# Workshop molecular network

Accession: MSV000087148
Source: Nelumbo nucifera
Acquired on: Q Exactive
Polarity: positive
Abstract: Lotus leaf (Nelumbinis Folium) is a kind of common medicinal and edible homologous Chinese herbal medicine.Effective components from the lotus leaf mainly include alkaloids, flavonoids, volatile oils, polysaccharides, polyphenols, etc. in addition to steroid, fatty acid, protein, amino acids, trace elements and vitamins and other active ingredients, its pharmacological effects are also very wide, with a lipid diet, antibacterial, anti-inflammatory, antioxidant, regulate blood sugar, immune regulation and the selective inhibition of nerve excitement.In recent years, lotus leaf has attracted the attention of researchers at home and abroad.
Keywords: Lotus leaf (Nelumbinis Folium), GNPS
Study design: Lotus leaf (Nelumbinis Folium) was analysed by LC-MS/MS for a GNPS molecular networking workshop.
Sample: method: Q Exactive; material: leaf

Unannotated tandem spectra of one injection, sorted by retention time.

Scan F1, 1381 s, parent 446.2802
strong (>30%): 178.122 428.269 429.272
medium (5-30%): 195.091 212.118 234.184 252.112 372.207 444.264 446.279
weak (<5%): 196.132 219.174 224.118 389.208

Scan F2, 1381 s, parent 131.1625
strong (>30%): 87.004 88.005 89.002 97.010
medium (5-30%): 57.071 77.999 79.000 96.010 98.007 113.964 115.964 117.960 131.162
weak (<5%): 79.018

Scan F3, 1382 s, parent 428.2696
strong (>30%): 212.118 219.174 428.269
weak (<5%): 210.102

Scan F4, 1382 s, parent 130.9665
strong (>30%): 87.004 88.005 89.002 97.010
medium (5-30%): 57.071 77.999 79.018 96.010 98.008 113.964 115.964 117.960
weak (<5%): 79.000 86.007

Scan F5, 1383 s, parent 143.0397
strong (>30%): 70.013 79.018 88.024
medium (5-30%): 56.965 102.013 120.024 121.966
weak (<5%): 60.987 61.008 78.998 84.960 118.967 122.019

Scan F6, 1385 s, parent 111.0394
strong (>30%): 87.004 88.005
medium (5-30%): 55.055 69.070 71.061 77.999 89.002 96.010 97.010 98.007
weak (<5%): 56.965 67.055 72.938 100.012

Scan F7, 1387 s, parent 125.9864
strong (>30%): 81.015 84.960
medium (5-30%): 60.958 72.010 83.013 90.020 102.971
weak (<5%): 55.055 56.965 64.955 81.070 92.018 109.101 124.039

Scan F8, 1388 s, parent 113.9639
strong (>30%): 71.030 91.001
medium (5-30%): 62.024 72.028 72.938 80.035 81.996 82.995 89.002 92.000
weak (<5%): 71.061 81.034 83.038 98.008

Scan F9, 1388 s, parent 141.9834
strong (>30%): 70.013 79.018 88.024
medium (5-30%): 56.965 102.013 120.024
weak (<5%): 60.987 61.008 78.998 86.026 116.972 118.967

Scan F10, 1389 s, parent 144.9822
strong (>30%): 79.018 88.024
medium (5-30%): 56.965 70.013 81.015 120.024 121.966 122.019
weak (<5%): 62.930 73.029 84.960 102.013 103.956 123.964

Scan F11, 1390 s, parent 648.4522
strong (>30%): 219.174
medium (5-30%): 212.118 220.177 430.284
weak (<5%): 213.121 431.286

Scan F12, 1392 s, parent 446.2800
strong (>30%): 212.118 428.269 429.272
medium (5-30%): 178.122 195.091 196.133 213.120 219.173 234.185 252.112 372.206 389.207 444.263 446.281

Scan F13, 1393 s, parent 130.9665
strong (>30%): 87.004 88.005 89.002 97.010
medium (5-30%): 77.999 78.999 96.010 98.007 113.964 115.964 117.960
weak (<5%): 57.071 79.018 116.972

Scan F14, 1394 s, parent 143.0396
strong (>30%): 70.013 79.018 88.024
medium (5-30%): 56.965 102.013 120.024 121.966
weak (<5%): 60.987 61.008 78.998 84.960 97.008 118.967 122.019

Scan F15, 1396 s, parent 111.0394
strong (>30%): 87.004 88.005
medium (5-30%): 69.070 71.061 77.999 89.002 96.010 97.010 98.007
weak (<5%): 55.055 56.965 70.958 72.938 100.011

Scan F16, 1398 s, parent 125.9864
strong (>30%): 81.015 84.960
medium (5-30%): 60.958 72.010 83.013 90.020 102.971
weak (<5%): 55.055 56.966 71.952 81.070 92.018 109.101 124.039

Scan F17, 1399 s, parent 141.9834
strong (>30%): 70.013 79.018 88.023
medium (5-30%): 56.965 102.013 120.024
weak (<5%): 55.055 61.008 69.034 116.972 118.967

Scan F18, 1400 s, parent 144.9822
strong (>30%): 70.013 79.018 88.024
medium (5-30%): 56.965 81.015 120.024 121.966 122.019
weak (<5%): 62.930 73.029 78.998 84.960 103.956 123.964

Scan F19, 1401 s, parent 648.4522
strong (>30%): 219.174
medium (5-30%): 212.118 220.177 430.286
weak (<5%): 213.121 431.288

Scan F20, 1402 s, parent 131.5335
strong (>30%): 87.004 88.005 89.002 97.010
medium (5-30%): 77.999 78.999 96.010 98.008 113.964 115.964 117.959
weak (<5%): 57.071 79.018 100.012

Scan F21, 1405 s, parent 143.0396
strong (>30%): 70.013 79.018 88.023
medium (5-30%): 56.965 102.013 120.024 121.966
weak (<5%): 60.987 61.008 78.998 84.960 97.008 118.967 122.019

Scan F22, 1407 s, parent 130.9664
strong (>30%): 87.004 88.005 89.002 97.010
medium (5-30%): 57.071 77.999 78.999 98.007 113.964 115.964 117.960
weak (<5%): 79.018 96.010 100.012

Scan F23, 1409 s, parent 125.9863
strong (>30%): 81.015 84.960
medium (5-30%): 60.958 72.010 83.013 90.020 102.970
weak (<5%): 56.965 64.955 71.952 81.070 92.018 109.101 124.039

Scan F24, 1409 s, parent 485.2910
strong (>30%): 219.174
medium (5-30%): 149.071 195.092 220.177 250.133 267.123 268.147
weak (<5%): 106.065 119.060 219.152 219.196

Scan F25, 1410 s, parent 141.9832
strong (>30%): 70.013 79.018 88.024
medium (5-30%): 56.965 120.024
weak (<5%): 60.987 61.008 102.013 116.972 118.967

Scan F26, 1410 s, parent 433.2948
strong (>30%): 212.118 213.121 219.174 220.177
medium (5-30%): 214.124 221.180 431.287
weak (<5%): 94.065

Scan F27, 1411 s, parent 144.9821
strong (>30%): 79.018 88.023
medium (5-30%): 56.965 70.013 81.015 120.024 121.966 122.019
weak (<5%): 62.930 73.029 84.960 86.026 97.008 123.964

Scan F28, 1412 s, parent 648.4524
strong (>30%): 219.174
medium (5-30%): 212.118 220.177 430.285

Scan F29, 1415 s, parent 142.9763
strong (>30%): 70.013 79.018 88.023
medium (5-30%): 56.965 120.024
weak (<5%): 61.008 78.998 84.960 86.026 97.008 102.013 118.967 121.966

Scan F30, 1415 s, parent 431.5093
strong (>30%): 212.118 219.174
medium (5-30%): 213.121 220.177
weak (<5%): 221.180

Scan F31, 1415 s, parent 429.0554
strong (>30%): 212.118 219.174

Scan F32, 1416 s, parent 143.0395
strong (>30%): 70.013 79.018 88.023
medium (5-30%): 56.965 120.024 121.966
weak (<5%): 61.008 78.998 84.960 86.026 97.008 102.013 118.967 122.019

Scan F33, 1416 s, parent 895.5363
strong (>30%): 212.118 219.174 430.285
medium (5-30%): 213.122 220.177 431.288
weak (<5%): 212.138 219.151 612.953

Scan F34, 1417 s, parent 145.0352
strong (>30%): 70.013 79.018
medium (5-30%): 56.965 81.015 88.023 120.024 121.966 122.019 123.964
weak (<5%): 62.930 73.029 84.960 97.008 103.956

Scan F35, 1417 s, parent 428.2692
strong (>30%): 212.117 219.173

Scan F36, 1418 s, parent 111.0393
strong (>30%): 87.004 88.005
medium (5-30%): 69.070 71.061 77.999 89.002 96.010 97.010 98.007
weak (<5%): 55.055 56.965 72.938 86.007 100.011

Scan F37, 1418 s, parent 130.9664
strong (>30%): 87.004 88.005 89.002 97.010
medium (5-30%): 77.999 78.999 98.008 113.964 115.964 117.959
weak (<5%): 57.071 96.010 111.020 116.972

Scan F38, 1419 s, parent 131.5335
strong (>30%): 87.004 88.005 89.002 97.010
medium (5-30%): 77.999 78.999 98.007 113.964 115.964 117.960
weak (<5%): 79.018 96.010 105.070 116.972

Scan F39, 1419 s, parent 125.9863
strong (>30%): 81.015 84.960
medium (5-30%): 60.958 72.010 83.013 90.020 102.971
weak (<5%): 56.965 64.955 74.008 81.070 109.101 124.039

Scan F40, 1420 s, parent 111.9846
strong (>30%): 87.004 88.005 89.002
medium (5-30%): 55.055 56.966 69.070 71.061 72.938 77.999 91.001 96.010 97.010 98.008 100.011

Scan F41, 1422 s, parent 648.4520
strong (>30%): 219.174
medium (5-30%): 212.118 220.177 430.285
weak (<5%): 213.120 431.289

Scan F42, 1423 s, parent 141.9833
strong (>30%): 70.013 79.018 88.024
medium (5-30%): 56.965 102.013 120.024
weak (<5%): 60.987 61.008 78.998 116.972 118.967

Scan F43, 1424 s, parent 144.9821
strong (>30%): 70.013 79.018 88.023
medium (5-30%): 56.965 81.015 84.960 120.024 121.966 122.019
weak (<5%): 62.930 73.029 97.008 103.956 123.964

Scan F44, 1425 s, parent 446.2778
strong (>30%): 212.118 428.269 429.273
medium (5-30%): 57.071 178.122 179.106 195.092 219.174 224.118 233.153 372.207 418.284 444.263 446.281

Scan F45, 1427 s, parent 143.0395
strong (>30%): 70.013 79.018 88.023
medium (5-30%): 56.965 120.024 121.966
weak (<5%): 60.987 61.008 78.998 84.960 86.026 102.013 118.967 122.019

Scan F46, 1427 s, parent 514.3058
strong (>30%): 219.174 296.139
medium (5-30%): 220.178 278.129 297.142
weak (<5%): 81.070 219.196 244.992 296.106 316.128 356.942 466.122 469.115 514.309

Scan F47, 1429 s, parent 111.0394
strong (>30%): 87.004 88.005
medium (5-30%): 69.070 71.061 77.999 89.002 96.010 97.010 98.007
weak (<5%): 55.055 56.965 70.958 72.938 100.011

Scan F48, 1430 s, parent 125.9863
strong (>30%): 81.015 84.960
medium (5-30%): 60.958 72.010 83.013 90.020 102.970
weak (<5%): 55.055 56.965 64.955 81.070 92.018 109.101 124.039

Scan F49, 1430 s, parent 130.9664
strong (>30%): 87.004 88.005 89.002 97.010
medium (5-30%): 77.999 78.999 98.007 113.964 115.964 117.960
weak (<5%): 57.071 79.018 96.010 116.972

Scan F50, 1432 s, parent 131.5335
strong (>30%): 87.004 88.005 89.002 97.010
medium (5-30%): 77.999 98.008 113.964 115.964 117.960
weak (<5%): 57.071 78.999 79.018 96.010 116.972

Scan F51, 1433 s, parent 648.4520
strong (>30%): 219.174
medium (5-30%): 212.118 220.177 430.285

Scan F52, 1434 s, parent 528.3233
strong (>30%): 219.174 310.154
medium (5-30%): 212.118 220.177 292.144 311.158
weak (<5%): 81.070 89.060 133.086 136.062 215.818 219.196 293.149 297.060

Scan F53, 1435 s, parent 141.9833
strong (>30%): 70.013 79.018 88.023
medium (5-30%): 56.965 102.013 120.024
weak (<5%): 60.987 61.008 116.972 118.967

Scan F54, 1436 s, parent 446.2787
strong (>30%): 179.106 212.118 428.269
medium (5-30%): 178.122 180.110 195.091 213.120 219.174 228.113 233.152 390.214 429.270 444.264 446.279

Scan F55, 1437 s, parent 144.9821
strong (>30%): 70.013 79.018 88.023
medium (5-30%): 56.965 81.015 120.024 121.966 122.019
weak (<5%): 61.008 62.930 73.029 84.960 103.956 123.964

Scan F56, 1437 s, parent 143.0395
strong (>30%): 70.013 79.018 88.024
medium (5-30%): 56.965 120.024 121.966
weak (<5%): 61.008 78.998 84.960 86.026 102.013 118.967 122.019

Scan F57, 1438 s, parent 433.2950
strong (>30%): 212.118 213.121 219.174 220.177
medium (5-30%): 214.124 221.180 431.288
weak (<5%): 94.065

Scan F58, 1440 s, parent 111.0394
strong (>30%): 87.004 88.005
medium (5-30%): 69.070 71.061 77.999 89.002 96.009 97.010 98.008 100.011
weak (<5%): 55.055 56.965 67.055 72.938

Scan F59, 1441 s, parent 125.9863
strong (>30%): 81.015 84.960
medium (5-30%): 60.958 72.010 83.013 90.020 102.971
weak (<5%): 56.965 64.955 71.952 81.070 92.018 109.101 124.039

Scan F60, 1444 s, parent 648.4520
strong (>30%): 219.174
medium (5-30%): 212.118 220.177 430.284
weak (<5%): 213.121 431.287

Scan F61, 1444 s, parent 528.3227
strong (>30%): 219.174 310.154
medium (5-30%): 212.118 220.178 292.143 311.159
weak (<5%): 89.060 136.062 219.152 293.145 528.319

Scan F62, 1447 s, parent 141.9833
strong (>30%): 70.013 79.018 88.023
medium (5-30%): 56.965 102.013 120.024
weak (<5%): 60.987 61.008 78.998 116.972 118.967

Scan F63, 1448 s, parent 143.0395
strong (>30%): 70.013 79.018 88.023
medium (5-30%): 56.965 120.023 121.966
weak (<5%): 61.008 84.960 86.026 102.013 118.967 122.019

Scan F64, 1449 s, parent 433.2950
strong (>30%): 212.118 213.121 219.174 220.177
medium (5-30%): 214.124 221.180 431.288

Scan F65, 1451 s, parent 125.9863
strong (>30%): 81.015 84.960
medium (5-30%): 60.958 72.010 83.013 90.020 102.971
weak (<5%): 56.965 64.955 81.070 84.015 92.018 109.101 124.039

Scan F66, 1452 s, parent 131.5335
strong (>30%): 87.004 88.005 89.002 97.010
medium (5-30%): 77.999 78.999 98.007 113.964 115.964 117.960
weak (<5%): 96.010 100.012 111.020 116.972

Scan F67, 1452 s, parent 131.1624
strong (>30%): 87.004 88.005 89.002 97.010
medium (5-30%): 77.999 78.999 96.010 98.007 113.964 115.964 117.960 131.162
weak (<5%): 57.071 116.972

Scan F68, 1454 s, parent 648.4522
strong (>30%): 219.174
medium (5-30%): 212.118 220.177 430.285

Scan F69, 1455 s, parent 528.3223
strong (>30%): 219.174 310.154
medium (5-30%): 212.118 220.177 292.144 311.157 528.317
weak (<5%): 89.060 133.086 136.062 219.196 293.146

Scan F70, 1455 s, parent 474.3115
strong (>30%): 212.118 219.174
medium (5-30%): 195.091 213.122 220.177
weak (<5%): 94.066 119.060 224.118 254.128

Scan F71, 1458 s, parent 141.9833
strong (>30%): 70.013 79.018 88.024
medium (5-30%): 56.965 120.024
weak (<5%): 61.008 102.013 116.972 118.967

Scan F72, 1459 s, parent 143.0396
strong (>30%): 70.013 79.018 88.024
medium (5-30%): 56.965 120.024 121.966
weak (<5%): 60.987 61.008 78.998 84.960 102.013 118.967 122.019

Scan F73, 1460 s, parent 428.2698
strong (>30%): 212.117 219.173

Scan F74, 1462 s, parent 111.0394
strong (>30%): 87.004 88.005
medium (5-30%): 69.070 71.061 77.999 89.002 96.010 97.010 98.007 100.011
weak (<5%): 55.055 56.965 72.938 78.999

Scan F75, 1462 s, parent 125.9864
strong (>30%): 81.015 84.960
medium (5-30%): 60.958 72.010 83.013 90.020 102.970
weak (<5%): 56.965 71.952 74.008 81.070 92.018 109.101 124.039

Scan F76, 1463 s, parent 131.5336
strong (>30%): 87.004 88.005 89.002 97.010
medium (5-30%): 77.999 78.999 98.007 100.012 113.964 115.964 117.960
weak (<5%): 57.071 79.018 116.972

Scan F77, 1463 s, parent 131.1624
strong (>30%): 87.004 88.005 89.002 97.010
medium (5-30%): 77.999 78.999 98.007 100.012 113.964 115.964 117.960 131.162
weak (<5%): 57.071 116.972

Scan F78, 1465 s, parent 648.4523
strong (>30%): 219.174
medium (5-30%): 212.118 220.177 430.284
weak (<5%): 213.121 431.291

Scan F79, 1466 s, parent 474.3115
strong (>30%): 212.118 219.174
medium (5-30%): 119.060 195.091 213.121 220.177
weak (<5%): 81.070 94.065 95.086 118.065 196.095 224.118 254.128

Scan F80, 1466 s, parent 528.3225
strong (>30%): 219.174 310.154
medium (5-30%): 220.177 292.145 311.158
weak (<5%): 67.055 81.070 89.060 136.061 212.118 219.196 293.146 528.319

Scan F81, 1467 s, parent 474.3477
strong (>30%): 212.118 219.174
medium (5-30%): 119.060 195.091 213.121 220.177
weak (<5%): 81.070 94.066 95.086 118.065 196.094 224.118 254.128 474.345

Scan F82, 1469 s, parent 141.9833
strong (>30%): 70.013 79.018 88.024
medium (5-30%): 56.965 120.024
weak (<5%): 61.008 102.013 116.972 118.967

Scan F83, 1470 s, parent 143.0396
strong (>30%): 70.013 79.018 88.024
medium (5-30%): 56.965 120.024 121.966
weak (<5%): 61.008 78.998 84.960 86.026 102.013 118.967 122.019

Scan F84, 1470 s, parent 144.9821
strong (>30%): 70.013 79.018 88.024
medium (5-30%): 56.965 81.015 120.024 121.966 122.019
weak (<5%): 62.930 73.029 84.960 100.112 103.956 123.964

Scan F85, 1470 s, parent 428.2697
strong (>30%): 212.118 219.173
weak (<5%): 234.184

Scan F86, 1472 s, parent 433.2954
strong (>30%): 212.118 213.121 219.174 220.177
medium (5-30%): 214.124 221.180 431.287

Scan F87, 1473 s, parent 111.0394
strong (>30%): 87.004 88.005
medium (5-30%): 69.070 71.061 77.999 89.002 96.010 97.010 98.008
weak (<5%): 55.055 56.965 67.055 72.938 100.011

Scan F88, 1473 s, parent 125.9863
strong (>30%): 81.015 84.960
medium (5-30%): 60.958 72.010 83.013 90.020 102.971
weak (<5%): 56.966 64.955 71.952 81.070 92.018 109.101 124.039

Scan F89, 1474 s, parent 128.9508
strong (>30%): 87.004 113.964
medium (5-30%): 57.071 77.999 85.007 85.101 86.007 96.010
weak (<5%): 78.997 83.086 84.081 94.012 112.967 128.951

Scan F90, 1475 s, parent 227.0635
strong (>30%): 101.950 160.987 227.063
medium (5-30%): 119.960 137.971 142.976 143.959 161.969 163.940
weak (<5%): 95.086 114.956 163.964 175.148 178.997

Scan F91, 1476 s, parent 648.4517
strong (>30%): 219.174
medium (5-30%): 212.118 220.177 430.284
weak (<5%): 213.121 224.118 431.288
